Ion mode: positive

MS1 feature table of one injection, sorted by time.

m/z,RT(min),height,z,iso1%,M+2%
139.987,10.63,7.5e1,-,-,-
181.122,10.64,5.0e1,-,-,-
178.991,10.64,3.9e1,-,-,-
112.515,10.64,2.8e1,-,-,-
102.129,10.64,2.5e1,-,-,-
119.958,10.65,2.9e1,-,-,-
140.950,10.66,5.3e1,-,-,-
297.081,10.67,2.3e1,-,-,-
187.922,10.68,3.2e1,-,-,-
126.964,10.68,2.4e1,-,-,-
135.928,10.69,2.6e1,-,-,-
174.959,10.71,3.2e1,-,-,-
116.962,10.71,3.0e1,-,-,-
297.077,10.72,3.0e1,-,-,-
391.276,10.72,2.3e1,-,-,-
245.878,10.73,4.2e1,-,-,-
125.966,10.74,4.1e1,-,-,-
133.928,10.74,3.5e1,-,-,-
141.983,10.74,3.1e1,-,-,-
135.969,10.74,2.8e1,-,-,-
293.208,10.75,2.7e1,-,-,-
102.090,10.75,2.4e1,-,-,-
284.907,10.75,2.3e1,-,-,-
313.905,10.76,2.6e1,-,-,-
124.962,10.76,2.4e1,-,-,-
108.908,10.77,2.6e1,-,-,-
133.974,10.78,4.8e1,-,-,-
135.925,10.79,2.6e1,-,-,-
158.962,10.80,3.2e1,-,-,-
176.954,10.82,2.9e1,-,-,-
297.082,10.82,2.9e1,-,-,-
177.053,10.87,7.4e1,-,-,-
156.988,10.87,2.5e1,-,-,-
313.901,10.88,2.3e1,-,-,-
108.906,10.89,2.3e1,-,-,-
479.284,10.90,2.5e1,-,-,-
243.881,10.93,9.0e1,1,25,-
100.958,10.93,3.6e1,-,-,-
141.983,10.93,3.9e1,-,-,-
137.966,10.94,4.1e1,-,-,-
142.984,10.94,3.4e1,-,-,-
456.671,10.95,5.1e1,2,56,-
391.280,10.95,2.5e1,-,-,-
125.964,10.96,3.7e1,-,-,-
137.963,10.97,3.5e1,-,-,-
140.951,10.98,4.9e1,-,-,-
149.931,10.99,1.0e2,-,-,-
106.907,10.99,3.2e1,-,-,-
108.905,10.99,2.6e1,-,-,-
200.198,10.99,2.4e1,-,-,-
397.373,11.00,6.1e1,-,-,-
187.925,11.00,2.9e1,-,-,-
313.896,11.00,2.4e1,-,-,-
178.988,11.01,3.3e1,-,-,-
135.971,11.01,2.7e1,-,-,-
158.963,11.03,2.6e1,-,-,-
137.964,11.04,4.8e1,-,-,-
141.977,11.04,3.5e1,-,-,-
108.516,11.04,2.9e1,-,-,-
284.906,11.04,2.4e1,-,-,-
135.925,11.05,2.8e1,-,-,-
119.958,11.05,2.6e1,-,-,-
397.379,11.07,7.8e1,-,-,-
313.902,11.07,2.3e1,-,-,-
113.014,11.09,4.1e1,-,-,-
142.989,11.09,4.7e1,-,-,-
114.956,11.11,3.7e1,-,-,-
245.880,11.12,4.1e1,-,-,-
140.991,11.13,9.0e1,-,-,-
174.957,11.13,2.6e1,-,-,-
479.294,11.14,3.1e1,-,-,-
100.960,11.15,3.7e1,-,-,-
241.882,11.17,2.4e1,-,-,-
478.288,11.18,1.0e2,-,-,-
142.987,11.18,3.8e1,-,-,-
158.962,11.18,2.6e1,-,-,-
398.374,11.19,3.4e1,-,-,-
186.978,11.21,7.8e1,-,-,-
135.970,11.21,2.8e1,-,-,-
125.964,11.23,3.7e1,-,-,-
456.671,11.23,3.1e1,-,-,-
223.986,11.23,2.4e1,-,-,-
408.258,11.23,2.3e1,-,-,-
245.877,11.24,4.4e1,-,-,-
158.966,11.26,2.6e1,-,-,-
174.954,11.26,2.4e1,-,-,-
398.384,11.26,3.3e1,-,-,-
124.963,11.27,2.9e1,-,-,-
156.989,11.28,3.0e1,-,-,-
178.989,11.28,3.0e1,-,-,-
102.128,11.30,3.4e1,-,-,-
140.951,11.31,5.3e1,-,-,-
141.955,11.31,3.2e1,-,-,-
297.081,11.31,2.5e1,-,-,-
141.983,11.32,3.9e1,-,-,-
133.930,11.32,3.7e1,-,-,-
144.975,11.32,2.5e1,-,-,-
147.935,11.33,9.4e1,-,-,-
457.169,11.33,2.8e1,-,-,-
113.965,11.34,3.1e1,-,-,-
187.923,11.37,2.9e1,-,-,-
124.963,11.37,2.3e1,-,-,-
391.282,11.37,2.7e1,-,-,-
313.899,11.38,2.4e1,-,-,-
178.991,11.40,2.8e1,-,-,-
223.985,11.40,2.8e1,-,-,-
153.957,11.41,2.4e1,-,-,-
284.907,11.42,3.3e1,-,-,-
156.991,11.42,2.4e1,-,-,-
297.075,11.45,3.0e1,-,-,-
135.927,11.46,2.3e1,-,-,-
102.506,11.47,3.2e1,-,-,-
178.987,11.47,2.8e1,-,-,-
108.903,11.47,2.5e1,-,-,-
141.981,11.48,3.2e1,-,-,-
223.989,11.48,2.3e1,-,-,-
186.977,11.48,5.7e1,-,-,-
398.382,11.50,4.8e1,-,-,-
223.984,11.51,2.5e1,-,-,-
102.090,11.51,2.3e1,-,-,-
284.903,11.52,3.2e1,-,-,-
100.958,11.53,3.9e1,-,-,-
114.959,11.53,3.4e1,-,-,-
133.930,11.53,2.8e1,-,-,-
243.879,11.53,8.7e1,-,-,-
391.276,11.53,2.9e1,-,-,-
116.962,11.53,2.7e1,-,-,-
245.876,11.54,4.6e1,-,-,-
178.990,11.55,3.2e1,-,-,-
313.903,11.55,2.4e1,-,-,-
187.924,11.57,2.5e1,-,-,-
119.956,11.58,2.6e1,-,-,-
103.961,11.59,2.5e1,-,-,-
102.127,11.60,2.7e1,-,-,-
133.928,11.62,2.4e1,-,-,-
135.928,11.62,2.3e1,-,-,-
174.962,11.62,2.3e1,-,-,-
113.014,11.63,4.2e1,-,-,-
137.965,11.63,4.2e1,-,-,-
106.908,11.64,2.7e1,-,-,-
182.961,11.64,8.7e1,-,-,-
245.876,11.64,5.3e1,-,-,-
108.906,11.67,2.4e1,-,-,-
102.091,11.67,2.3e1,-,-,-
297.075,11.68,2.9e1,-,-,-
839.493,11.68,2.4e1,-,-,-
140.951,11.69,4.8e1,-,-,-
391.282,11.70,2.6e1,-,-,-
284.903,11.71,3.3e1,-,-,-
113.964,11.74,2.7e1,-,-,-
135.967,11.74,2.4e1,-,-,-
124.961,11.75,2.4e1,-,-,-
106.908,11.76,2.8e1,-,-,-
142.988,11.77,5.3e1,-,-,-
125.967,11.77,3.0e1,-,-,-
445.307,11.77,2.4e1,-,-,-
153.960,11.78,2.7e1,-,-,-
101.008,11.80,9.0e1,-,-,-
102.128,11.81,2.3e1,-,-,-
454.288,11.82,1.0e2,-,-,-
398.383,11.82,4.4e1,-,-,-
124.963,11.83,2.7e1,-,-,-
313.901,11.83,2.3e1,-,-,-
186.979,11.85,7.1e1,-,-,-
245.876,11.86,4.6e1,-,-,-
141.982,11.86,4.5e1,-,-,-
455.291,11.86,2.4e1,-,-,-
223.983,11.87,3.6e1,-,-,-
116.961,11.87,2.9e1,-,-,-
297.076,11.87,2.9e1,-,-,-
174.954,11.87,2.3e1,-,-,-
187.922,11.88,2.9e1,-,-,-
106.905,11.88,2.5e1,-,-,-
154.965,11.89,5.9e1,-,-,-
484.376,11.90,2.6e1,-,-,-
125.967,11.91,2.7e1,-,-,-
156.992,11.91,2.3e1,-,-,-
141.957,11.91,2.3e1,-,-,-
223.988,11.92,2.7e1,-,-,-
113.965,11.92,2.5e1,-,-,-
140.950,11.95,4.6e1,-,-,-
140.995,11.96,9.5e1,-,-,-
277.178,11.96,5.2e1,-,-,-
313.897,11.96,2.6e1,-,-,-
183.963,11.96,2.4e1,-,-,-
101.965,11.97,7.2e1,-,-,-
133.930,11.97,3.4e1,-,-,-
114.955,11.97,2.9e1,-,-,-
125.962,11.99,2.4e1,-,-,-
141.957,12.01,3.2e1,-,-,-
116.961,12.01,2.5e1,-,-,-
139.987,12.03,8.5e1,-,-,-
223.983,12.03,3.3e1,-,-,-
142.986,12.04,4.7e1,-,-,-
156.990,12.04,2.4e1,-,-,-
100.958,12.05,3.5e1,-,-,-
391.275,12.06,2.8e1,-,-,-
113.963,12.07,2.4e1,-,-,-
398.380,12.08,3.5e1,-,-,-
108.906,12.08,2.7e1,-,-,-
277.179,12.08,4.1e1,-,-,-
398.387,12.09,3.0e1,-,-,-
137.964,12.10,4.5e1,-,-,-
277.174,12.13,4.8e1,-,-,-
284.907,12.14,3.3e1,-,-,-
174.957,12.15,2.7e1,-,-,-
497.339,12.17,4.9e1,-,-,-
141.984,12.20,3.6e1,-,-,-
183.960,12.20,2.9e1,-,-,-
135.970,12.20,2.8e1,-,-,-
391.277,12.21,2.3e1,-,-,-
125.968,12.22,2.8e1,-,-,-
297.079,12.22,2.7e1,-,-,-
839.488,12.22,2.6e1,-,-,-
223.991,12.24,3.6e1,-,-,-
135.929,12.24,2.3e1,-,-,-
313.904,12.24,2.3e1,-,-,-
156.988,12.24,2.5e1,-,-,-
124.962,12.24,2.4e1,-,-,-
454.285,12.25,7.1e1,-,-,-
497.334,12.25,4.5e1,-,-,-
140.951,12.26,5.4e1,-,-,-
174.960,12.26,2.6e1,-,-,-
522.350,12.27,4.6e1,-,-,-
277.177,12.28,3.8e1,-,-,-
124.959,12.28,2.6e1,-,-,-
284.907,12.29,3.6e1,-,-,-
114.957,12.29,3.5e1,-,-,-
108.512,12.29,2.4e1,-,-,-
613.467,12.30,2.4e1,-,-,-
397.378,12.31,7.3e1,-,-,-
154.966,12.31,4.8e1,-,-,-
108.515,12.31,2.8e1,-,-,-
504.171,12.32,2.5e1,-,-,-
497.339,12.33,4.3e1,-,-,-
113.014,12.33,3.7e1,-,-,-
732.559,12.33,2.7e1,-,-,-
223.988,12.33,2.6e1,-,-,-
261.220,12.36,4.3e1,-,-,-
244.881,12.36,2.4e1,-,-,-
381.083,12.37,3.0e1,-,-,-
156.991,12.37,2.5e1,-,-,-
429.238,12.38,6.5e1,-,-,-
639.268,12.38,3.1e1,-,-,-
106.906,12.38,2.6e1,-,-,-
279.154,12.39,7.6e1,-,-,-
150.025,12.39,2.8e1,-,-,-
313.898,12.39,2.8e1,-,-,-
100.958,12.40,3.4e1,-,-,-
245.878,12.41,5.5e1,-,-,-
205.084,12.41,5.0e1,-,-,-
142.986,12.41,5.0e1,-,-,-
140.952,12.41,3.3e1,-,-,-
174.956,12.41,2.5e1,-,-,-
481.003,12.41,2.3e1,1,38,-
242.953,12.41,6.4e1,-,-,-
133.974,12.42,4.8e1,-,-,-
261.216,12.42,4.5e1,-,-,-
116.958,12.42,3.1e1,-,-,-
119.958,12.43,2.6e1,-,-,-
137.965,12.44,2.7e1,-,-,-
336.261,12.45,5.4e1,-,-,-
140.995,12.46,7.4e1,-,-,-
223.985,12.46,3.9e1,-,-,-
504.173,12.46,3.4e1,-,-,-
142.990,12.46,3.4e1,-,-,-
102.506,12.46,3.2e1,-,-,-
141.952,12.46,2.4e1,-,-,-
297.079,12.47,2.4e1,-,-,-
112.515,12.48,4.1e1,-,-,-
229.136,12.48,2.3e1,-,-,-
285.165,12.49,4.2e1,-,-,-
141.984,12.49,3.8e1,-,-,-
278.047,12.50,3.6e1,-,-,-
391.281,12.50,2.6e1,-,-,-
732.560,12.50,2.6e1,-,-,-
140.989,12.51,9.6e1,-,-,-
219.987,12.51,4.9e1,-,-,-
140.949,12.52,4.3e1,-,-,-
108.906,12.52,2.6e1,-,-,-
397.377,12.53,3.5e1,-,-,-
313.901,12.53,2.3e1,-,-,-
156.987,12.54,2.5e1,-,-,-
186.979,12.55,7.7e1,-,-,-
276.052,12.56,7.7e1,-,-,-
301.136,12.56,2.6e1,-,-,-
183.956,12.57,2.5e1,-,-,-
381.078,12.57,3.7e1,-,-,-
114.958,12.57,3.3e1,-,-,-
285.161,12.58,3.6e1,-,-,-
469.229,12.58,2.4e1,-,-,-
141.982,12.59,4.7e1,-,-,-
142.986,12.59,4.2e1,-,-,-
639.279,12.61,2.3e1,-,-,-
106.909,12.62,3.0e1,-,-,-
522.352,12.62,3.0e1,-,-,-
297.080,12.62,2.4e1,-,-,-
276.049,12.63,7.4e1,-,-,-
279.156,12.63,8.5e1,1,23,-
408.263,12.63,2.5e1,-,-,-
603.093,12.64,2.8e1,-,-,-
245.876,12.65,5.5e1,-,-,-
100.957,12.66,4.3e1,-,-,-
301.134,12.67,3.2e1,-,-,-
429.234,12.68,6.4e1,-,-,-
285.166,12.68,3.8e1,-,-,-
140.993,12.69,8.2e1,-,-,-
381.076,12.69,4.2e1,-,-,-
504.168,12.69,2.7e1,-,-,-
103.960,12.69,2.6e1,-,-,-
137.962,12.70,3.2e1,-,-,-
336.259,12.71,5.2e1,-,-,-
205.084,12.71,4.9e1,-,-,-
732.554,12.71,3.1e1,-,-,-
278.046,12.72,3.5e1,-,-,-
144.983,12.72,2.7e1,-,-,-
125.968,12.73,2.3e1,-,-,-
106.906,12.74,2.4e1,-,-,-
111.519,12.74,7.9e1,-,-,-
113.015,12.74,3.4e1,-,-,-
133.930,12.74,3.1e1,-,-,-
336.253,12.75,4.5e1,-,-,-
469.231,12.75,2.4e1,-,-,-
429.238,12.76,6.8e1,-,-,-
408.269,12.76,2.5e1,-,-,-
281.048,12.76,2.5e1,-,-,-
244.879,12.76,2.3e1,-,-,-
183.960,12.77,2.5e1,-,-,-
139.987,12.78,7.4e1,-,-,-
223.989,12.78,4.2e1,-,-,-
297.077,12.78,2.4e1,-,-,-
102.127,12.79,3.2e1,-,-,-
505.157,12.80,4.6e1,-,-,-
140.950,12.80,3.6e1,-,-,-
108.906,12.80,2.6e1,-,-,-
261.221,12.81,3.6e1,-,-,-
429.235,12.82,6.4e1,-,-,-
100.957,12.83,3.8e1,-,-,-
154.965,12.83,3.2e1,-,-,-
106.906,12.83,2.9e1,-,-,-
391.279,12.83,2.6e1,-,-,-
469.223,12.85,2.4e1,-,-,-
103.960,12.87,2.5e1,-,-,-
177.052,12.89,6.7e1,-,-,-
102.127,12.89,3.4e1,-,-,-
505.154,12.90,2.6e1,-,-,-
245.878,12.92,6.1e1,-,-,-
141.983,12.92,3.9e1,-,-,-
144.981,12.92,2.3e1,-,-,-
133.931,12.93,2.8e1,-,-,-
732.565,12.94,2.7e1,-,-,-
313.899,12.94,2.3e1,-,-,-
284.908,12.96,3.1e1,-,-,-
634.443,12.96,2.9e1,-,-,-
354.273,12.97,2.4e1,-,-,-
113.014,12.98,3.8e1,-,-,-
409.270,12.99,3.7e1,-,-,-
447.245,12.99,2.5e1,-,-,-
141.984,13.01,3.7e1,-,-,-
114.957,13.01,3.5e1,-,-,-
391.282,13.03,2.6e1,-,-,-
135.970,13.03,2.5e1,-,-,-
733.565,13.05,2.5e1,-,-,-
186.979,13.07,6.5e1,-,-,-
590.416,13.07,2.3e1,-,-,-
140.995,13.09,6.6e1,-,-,-
284.911,13.11,4.0e1,-,-,-
108.905,13.11,2.5e1,-,-,-
657.288,13.11,2.3e1,-,-,-
156.989,13.12,2.3e1,-,-,-
141.984,13.13,2.8e1,-,-,-
223.987,13.14,3.8e1,-,-,-
391.276,13.14,3.2e1,-,-,-
613.478,13.14,2.8e1,-,-,-
335.141,13.16,3.3e1,-,-,-
502.365,13.17,2.5e1,-,-,-
335.252,13.17,5.8e1,-,-,-
183.962,13.17,2.4e1,-,-,-
309.202,13.18,2.9e1,-,-,-
757.470,13.18,2.4e1,-,-,-
590.422,13.18,2.3e1,-,-,-
261.217,13.19,5.2e1,1,29,-
409.189,13.19,3.9e1,-,-,-
140.993,13.20,8.1e1,-,-,-
139.987,13.22,7.5e1,-,-,-
142.991,13.23,3.5e1,-,-,-
141.981,13.23,3.6e1,-,-,-
463.296,13.24,2.3e1,-,-,-
655.279,13.25,4.6e1,-,-,-
100.955,13.25,3.2e1,-,-,-
113.013,13.25,2.9e1,-,-,-
149.931,13.26,1.0e2,-,-,-
102.506,13.26,2.4e1,-,-,-
391.272,13.28,3.0e1,-,-,-
637.270,13.29,2.3e1,-,-,-
284.909,13.30,2.6e1,-,-,-
140.995,13.31,7.2e1,-,-,-
335.249,13.31,3.6e1,-,-,-
673.273,13.31,3.5e1,-,-,-
140.950,13.31,2.3e1,-,-,-
